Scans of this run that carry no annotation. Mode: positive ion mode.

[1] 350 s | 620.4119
# > 25 %
620.412
# 5–25 %
617.934
# ≤ 5 %
89.053	133.082	177.111	540.004	558.014	609.419	609.922	618.433

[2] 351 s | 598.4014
# > 25 %
598.398
# ≤ 5 %
89.053	133.082	155.095	177.109	199.126	221.136	587.405	595.919	596.424

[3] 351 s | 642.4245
# > 25 %
642.424
# 5–25 %
639.947	640.447
# ≤ 5 %
89.053	133.082	166.087	177.112	188.099	609.920	631.436

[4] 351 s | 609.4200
# > 25 %
89.054	133.082	144.074	166.087	177.109	188.099	210.115	254.141	606.385	609.423

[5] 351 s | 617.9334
# > 25 %
89.053	133.082	177.108	540.005	609.421	617.935
# 5–25 %
221.135	254.143	276.155	609.925

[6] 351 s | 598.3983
# > 25 %
598.398
# ≤ 5 %
89.053	133.082	166.087	177.109	199.121	587.407	587.907	595.920	596.422

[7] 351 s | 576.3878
# > 25 %
576.385
# 5–25 %
133.081
# ≤ 5 %
89.053	155.097	177.110	199.123	221.136	565.396	565.897	573.906

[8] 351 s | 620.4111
# > 25 %
620.411
# 5–25 %
540.006
# ≤ 5 %
177.109	393.971	455.984	477.990	541.006	558.016	617.933	618.431

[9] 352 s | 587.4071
# > 25 %
89.053	133.082	144.073	166.087	177.109	188.101	210.115	254.141	584.368	587.411

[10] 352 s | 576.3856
# > 25 %
576.385
# ≤ 5 %
89.053	133.081	177.109	199.123	221.137	565.393	565.895	573.909	574.408

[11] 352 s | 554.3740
# > 25 %
554.371
# 5–25 %
89.054	133.082
# ≤ 5 %
155.095	177.109	199.123	221.137	543.379	551.895	552.393

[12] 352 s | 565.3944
# > 25 %
89.054	133.082	144.075	166.087	177.110	188.103	210.113	221.136	232.129	439.254

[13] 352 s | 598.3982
# > 25 %
598.398
# ≤ 5 %
89.054	117.086	133.081	166.087	177.111	565.398	587.405	595.914	596.424

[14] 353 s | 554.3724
# > 25 %
554.372
# ≤ 5 %
89.053	133.082	177.110	199.123	221.137	543.382	543.881	551.894	552.396

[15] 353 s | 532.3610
# > 25 %
532.358
# 5–25 %
89.054	133.081	177.110
# ≤ 5 %
124.076	155.096	199.123	221.136	521.369	530.384

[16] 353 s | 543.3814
# > 25 %
89.054	133.082	144.074	166.086	177.111	188.100	221.138	232.127	254.140	417.241

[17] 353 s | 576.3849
# > 25 %
576.384
# ≤ 5 %
89.053	133.082	144.075	166.087	188.102	439.253	543.386	573.909	574.413

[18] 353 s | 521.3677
# > 25 %
89.054	133.082	144.075	166.087	177.107	188.101	210.115	232.128	254.142	395.228

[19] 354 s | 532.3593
# > 25 %
532.358
# ≤ 5 %
89.054	133.082	155.096	177.109	221.137	395.229	521.370	521.869	530.381

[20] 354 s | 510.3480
# > 25 %
510.345
# 5–25 %
89.054	133.081	177.109
# ≤ 5 %
87.039	102.063	124.076	155.096	199.122	221.137

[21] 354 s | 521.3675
# > 25 %
85.095	89.054	133.083	144.073	166.087	177.110	188.101	210.116	221.136	521.365

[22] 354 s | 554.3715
# > 25 %
554.372
# ≤ 5 %
89.055	133.082	177.109	277.213	295.228	543.387	551.629	551.893	552.396

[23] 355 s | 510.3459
# > 25 %
510.345
# ≤ 5 %
89.054	124.077	133.082	155.092	166.086	177.111	265.165	384.232	499.348

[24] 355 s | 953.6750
# > 25 %
953.675
# ≤ 5 %
949.721	950.732

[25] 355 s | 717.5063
# > 25 %
117.086	175.129	186.122	215.142	233.173	244.164	273.186	302.208	389.248	447.294

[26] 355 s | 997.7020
# > 25 %
997.701
# ≤ 5 %
117.087	175.130	233.171	262.194	337.103	993.743	994.758	995.680	995.734

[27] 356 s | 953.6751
# > 25 %
953.674
# ≤ 5 %
133.080	949.722	950.725

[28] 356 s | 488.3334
# > 25 %
488.332
# 5–25 %
133.080
# ≤ 5 %
89.053	102.063	155.094	166.090	177.107	221.137	362.220	477.339

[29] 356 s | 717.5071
# > 25 %
117.087	175.131	186.122	215.142	244.163	273.184	302.207	389.252	447.292	505.336

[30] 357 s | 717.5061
# > 25 %
115.070	117.086	157.100	185.114	186.121	215.142	244.164	273.186	447.295	505.336

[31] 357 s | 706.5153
# > 25 %
108.081	115.070	117.086	137.103	166.125	175.131	204.152	233.174	262.194	291.216

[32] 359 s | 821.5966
# > 25 %
821.596
# ≤ 5 %
817.639

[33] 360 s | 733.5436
# > 25 %
733.544

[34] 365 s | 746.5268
# > 25 %
117.087	175.130	186.121	215.145	244.165	273.185	302.207	389.253	447.295	505.335

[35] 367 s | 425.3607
# > 25 %
425.360
# ≤ 5 %
109.097	121.097	175.109	180.985	231.174	393.353	407.366	411.359	423.355

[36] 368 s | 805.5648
# > 25 %
805.564
# 5–25 %
115.070	117.086	175.128	803.588
# ≤ 5 %
99.073	137.101	233.170	801.608	803.527

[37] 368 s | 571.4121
# > 25 %
81.024	115.104	117.084	173.151	185.135	214.154	231.194	317.170	337.108	569.436

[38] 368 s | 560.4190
# > 25 %
115.107	117.088	173.151	175.128	233.179	557.435	558.440
# 5–25 %
115.072	174.143	383.330

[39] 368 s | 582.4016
# > 25 %
582.401
# 5–25 %
113.130	179.068	579.425
# ≤ 5 %
121.097	214.156	241.116	267.156	579.335	579.674

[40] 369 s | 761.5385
# > 25 %
761.538
# 5–25 %
117.086	175.130	204.151	233.172	291.214	757.516	758.020	758.526	759.547

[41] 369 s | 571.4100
# > 25 %
81.025	115.107	117.086	173.150	185.130	231.195	272.197	317.170	337.103	569.437

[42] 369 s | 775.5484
# > 25 %
81.024	99.075	117.086	175.129	215.146	233.179	244.162	273.184	331.225	447.293

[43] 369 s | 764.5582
# > 25 %
117.086	175.131	233.174	262.195	761.538	762.542
# 5–25 %
108.081	137.102	166.126	291.215

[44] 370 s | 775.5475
# > 25 %
117.086	175.129	186.120	215.143	244.164	273.183	389.248	505.333	563.372	621.410

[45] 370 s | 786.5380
# > 25 %
786.539
# 5–25 %
365.137	783.608	784.063
# ≤ 5 %
186.126	244.166	389.248	783.533	784.533	784.587

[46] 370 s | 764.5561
# > 25 %
108.081	117.086	137.102	166.124	175.130	204.152	233.174	262.194	291.215	761.536

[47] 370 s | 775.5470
# > 25 %
115.071	117.085	186.122	215.142	233.171	244.164	273.185	389.250	447.295	679.462

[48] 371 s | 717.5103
# > 25 %
717.508
# 5–25 %
715.513
# ≤ 5 %
117.085	175.123	189.115	207.138	233.174	309.284	337.103	663.456

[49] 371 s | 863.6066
# > 25 %
863.604
# 5–25 %
175.139	309.275	337.100	787.044	860.391	861.139	861.268	861.569	861.611

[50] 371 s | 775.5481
# > 25 %
117.085	175.129	186.121	215.144	244.164	273.185	447.292	505.336	563.378	621.420

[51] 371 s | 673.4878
# > 25 %
673.485
# 5–25 %
108.080	117.085	137.103	166.124	175.129	215.149	365.134	447.294	671.512

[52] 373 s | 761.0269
# > 25 %
99.075	108.081	115.071	117.087	137.103	166.125	175.130	204.152	233.173	291.218

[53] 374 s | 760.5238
# > 25 %
99.074	108.081	115.071	117.086	137.102	166.125	175.130	204.151	233.173	291.215

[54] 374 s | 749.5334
# > 25 %
87.038	101.092	108.081	117.085	137.103	157.119	159.134	175.131	233.173	262.194

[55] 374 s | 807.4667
# > 25 %
337.103
# 5–25 %
117.087	157.097	175.131	215.141	273.188	302.204	338.106	505.330	737.502

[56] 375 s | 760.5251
# > 25 %
108.081	117.087	137.103	166.124	175.130	195.147	204.151	233.173	262.195	291.217

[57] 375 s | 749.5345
# > 25 %
87.037	108.081	115.070	117.087	175.131	233.175	283.261	291.217
# 5–25 %
195.148	204.152

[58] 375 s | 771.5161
# > 25 %
186.122	215.143	769.622	771.518
# 5–25 %
244.163	302.206	447.294	505.334	563.377	621.420

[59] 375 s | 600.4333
# > 25 %
81.025	115.107	117.087	173.152	175.129	185.134	214.150	231.192	243.177	272.200

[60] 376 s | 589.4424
# > 25 %
115.069	115.106	117.086	173.151	175.131
# 5–25 %
233.172	291.220	586.053	587.433	589.446

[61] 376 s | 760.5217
# > 25 %
87.038	108.080	117.086	137.102	157.120	166.124	175.132	200.121	204.152	233.172

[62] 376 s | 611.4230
# > 25 %
611.423
# 5–25 %
205.196
# ≤ 5 %
177.110	214.155	425.374	426.379	591.413	609.434	609.494	609.571

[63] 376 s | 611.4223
# > 25 %
611.424
# 5–25 %
365.140	425.377	609.499
# ≤ 5 %
115.103	205.194	545.294	594.462	608.939	609.388

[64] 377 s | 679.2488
# > 25 %
337.103	365.136
# 5–25 %
366.137	677.457
# ≤ 5 %
108.081	149.127	175.130	247.835	273.183	338.108

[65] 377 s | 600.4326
# > 25 %
115.106	117.086	173.151	175.129	185.131	214.153	243.176	395.368	413.380	597.426

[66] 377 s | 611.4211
# > 25 %
611.422
# 5–25 %
175.124
# ≤ 5 %
115.109	259.127	273.190	431.873	593.619	608.495	608.949	609.499

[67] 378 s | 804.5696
# > 25 %
117.085	175.128	186.122	215.147	233.171	244.163	291.218	389.251	621.415	737.496

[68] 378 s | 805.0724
# > 25 %
117.088	175.130	186.121	215.144	233.171	244.163	273.184	447.292	563.376	679.464

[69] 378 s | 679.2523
# > 25 %
337.104	365.136
# 5–25 %
117.087	175.127	338.106	366.137
# ≤ 5 %
101.089	206.134	267.180	676.500

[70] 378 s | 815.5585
# > 25 %
815.562
# 5–25 %
302.208	652.585	813.086	813.645
# ≤ 5 %
115.069	117.085	175.130	389.252	653.581

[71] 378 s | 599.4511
# > 25 %
115.108	173.153	214.153	599.449
# 5–25 %
81.024	243.174	395.365	596.457	597.415	597.473

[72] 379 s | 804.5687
# > 25 %
115.071	117.086	175.130	185.111	186.121	215.143	233.174	244.163	447.295	505.334

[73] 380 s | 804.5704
# > 25 %
117.086	175.130	186.123	215.144	233.173	244.164	273.187	505.336	563.377	621.423

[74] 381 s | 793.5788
# > 25 %
108.080	117.087	137.103	157.119	166.126	175.130	204.151	233.173	262.195	291.217

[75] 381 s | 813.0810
# > 25 %
115.073	117.086	175.130	186.120	302.209	389.251	409.270	621.421	679.467	813.091

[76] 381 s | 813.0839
# > 25 %
101.091	117.086	175.127	186.122	233.177	291.215	563.382	813.081
# 5–25 %
206.140	447.292

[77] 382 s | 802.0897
# > 25 %
117.087	175.130	186.121	215.143	233.174	244.165	273.187	447.294	621.417	800.537

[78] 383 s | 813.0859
# > 25 %
186.121	505.329	563.380	583.387	652.585	737.501	810.608	813.082
# 5–25 %
99.077	175.130

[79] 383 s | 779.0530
# > 25 %
87.040	115.071	117.085	157.119	166.124	175.130	204.151	233.174	262.198
# 5–25 %
108.081

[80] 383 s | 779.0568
# > 25 %
87.039	99.076	108.080	115.070	117.086	137.103	157.120	166.125	175.131	233.174

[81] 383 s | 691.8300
# > 25 %
81.023	99.074	108.080	115.072	117.087	137.103	166.126	175.130	195.148	505.337

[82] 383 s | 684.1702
# > 25 %
99.075	108.082	117.086	137.103	175.129	233.173	365.140
# 5–25 %
166.122	204.152	367.143

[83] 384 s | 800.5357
# > 25 %
99.074	117.087	157.117	186.121	215.142	233.175	244.165	273.186	505.337	800.540

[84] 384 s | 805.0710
# > 25 %
117.086	175.130	186.122	215.143	244.164	273.186	302.205	447.296	505.336	801.039

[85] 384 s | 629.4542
# > 25 %
81.025	115.107	117.088	173.151	214.151	233.174
# 5–25 %
175.133	185.128	243.171	627.479

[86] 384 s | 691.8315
# > 25 %
115.072	117.086	137.103	166.124	175.130	233.176	689.499
# 5–25 %
99.073	195.145	447.291

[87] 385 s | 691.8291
# > 25 %
99.074	108.080	117.086	137.104	166.124	175.129	233.172
# 5–25 %
215.148	505.336	563.381

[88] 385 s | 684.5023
# > 25 %
99.073	108.081	115.073	117.087	137.103	166.125	175.128	233.174
# 5–25 %
157.119	365.137

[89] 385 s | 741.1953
# > 25 %
299.060	503.109	504.109
# 5–25 %
117.086	175.130	300.062	355.068	359.027	415.034	429.086

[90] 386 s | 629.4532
# > 25 %
81.023	115.070	115.107	117.086	173.149	185.133	214.152	231.192	243.176	272.197

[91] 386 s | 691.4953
# > 25 %
87.038	99.074	108.078	117.087	137.103	157.117	166.125	175.130	215.151	233.171

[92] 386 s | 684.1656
# > 25 %
99.076	108.079	117.086	137.104	166.125	175.129	233.171
# 5–25 %
115.070	291.215	366.141

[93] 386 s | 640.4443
# > 25 %
640.446
# 5–25 %
243.184	325.199	337.105	637.459
# ≤ 5 %
108.077	326.198	367.260	411.361	453.366

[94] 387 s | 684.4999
# > 25 %
99.075	108.080	117.086	137.104	175.130	233.173
# 5–25 %
87.037	115.070	166.123	291.216

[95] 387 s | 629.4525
# > 25 %
81.024	115.106	117.085	173.151	214.156	272.192	429.283
# 5–25 %
175.130	233.170	627.489

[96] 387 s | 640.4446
# > 25 %
640.441
# 5–25 %
325.195	337.103
# ≤ 5 %
89.054	214.160	283.272	326.203	495.383	637.971	638.472

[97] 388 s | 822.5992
# > 25 %
117.086	137.102	175.130	204.152	233.172	291.216
# 5–25 %
99.074	108.080	166.127	262.197

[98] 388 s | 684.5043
# > 25 %
108.081	115.070	117.085	137.105	157.118	175.131	233.173	291.212
# 5–25 %
87.040	195.147

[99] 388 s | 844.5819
# > 25 %
844.579
# 5–25 %
737.501	841.640	841.675	842.104	842.611
# ≤ 5 %
166.121	273.182	621.430	842.560

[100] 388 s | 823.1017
# > 25 %
108.080	115.071	117.085	137.103	157.119	166.124	175.130	233.175	262.195	291.215

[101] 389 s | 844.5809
# > 25 %
844.580
# 5–25 %
842.601
# ≤ 5 %
117.088	186.118	233.177	273.185	679.458	840.674	841.573	842.101

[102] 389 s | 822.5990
# > 25 %
99.074	115.069	117.086	137.104	166.125	175.129	204.153	233.174	262.196	291.214

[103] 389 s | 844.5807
# > 25 %
844.580
# 5–25 %
842.109	842.609
# ≤ 5 %
115.073	175.131	186.122	243.158	331.225	563.372	833.581

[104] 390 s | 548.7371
# > 25 %
108.079	117.086	137.102	175.130	337.105
# 5–25 %
118.087	157.116	166.127	233.178	291.215

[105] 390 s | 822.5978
# > 25 %
108.080	115.071	117.087	137.103	166.125	175.129	204.152	233.173	262.196	291.215

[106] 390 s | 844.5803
# > 25 %
844.581
# 5–25 %
842.109	842.612
# ≤ 5 %
117.085	175.130	186.119	273.196	447.301	621.419	679.456

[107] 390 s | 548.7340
# > 25 %
99.074	108.080	117.086	137.105	175.130	233.171
# 5–25 %
115.069	166.125	195.146	425.310

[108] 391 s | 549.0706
# > 25 %
108.081	117.086	137.103	166.126	175.130
# 5–25 %
87.038	99.075	157.118	291.215	337.099

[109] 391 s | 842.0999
# > 25 %
175.130	215.144	233.175	389.253	505.335	563.378	679.459	737.495	839.612	842.093

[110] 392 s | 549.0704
# > 25 %
108.081	117.086	137.102	175.130	233.174
# 5–25 %
99.074	115.071	166.124	291.214	367.266

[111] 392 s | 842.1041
# > 25 %
117.087	157.100	157.118	175.131	186.123	505.341	621.421	679.466	842.100
# 5–25 %
447.295

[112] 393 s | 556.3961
# > 25 %
108.081	117.087	137.102	175.128	215.147	233.172
# 5–25 %
87.039	176.791	186.118	411.360

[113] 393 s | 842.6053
# > 25 %
117.086	157.121	186.122	233.172	389.254	621.417	679.459	839.660	842.604
# 5–25 %
505.330

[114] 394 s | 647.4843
# > 25 %
337.104
# 5–25 %
115.072	115.108	117.086	173.152	175.129	338.110	645.491
# ≤ 5 %
233.168	645.456

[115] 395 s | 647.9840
# > 25 %
337.104
# 5–25 %
115.109	117.087	173.149	175.130	338.106
# ≤ 5 %
101.089	233.173	431.049	645.522

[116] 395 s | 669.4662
# > 25 %
669.469
# 5–25 %
173.154	217.083	325.190	365.135	366.139	667.502
# ≤ 5 %
195.141	242.042	330.243

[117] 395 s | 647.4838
# > 25 %
337.103
# 5–25 %
99.075	115.107	117.087	173.148	175.130	233.173	338.107	645.475
# ≤ 5 %
115.071

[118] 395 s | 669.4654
# > 25 %
669.464
# 5–25 %
325.196	365.139	667.525
# ≤ 5 %
117.084	233.173	665.538	666.544	666.959	667.420

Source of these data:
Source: Homo sapiens
Acquired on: maXis
Clinical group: healthy
Material: skin
Dataset: DrugMetabolism
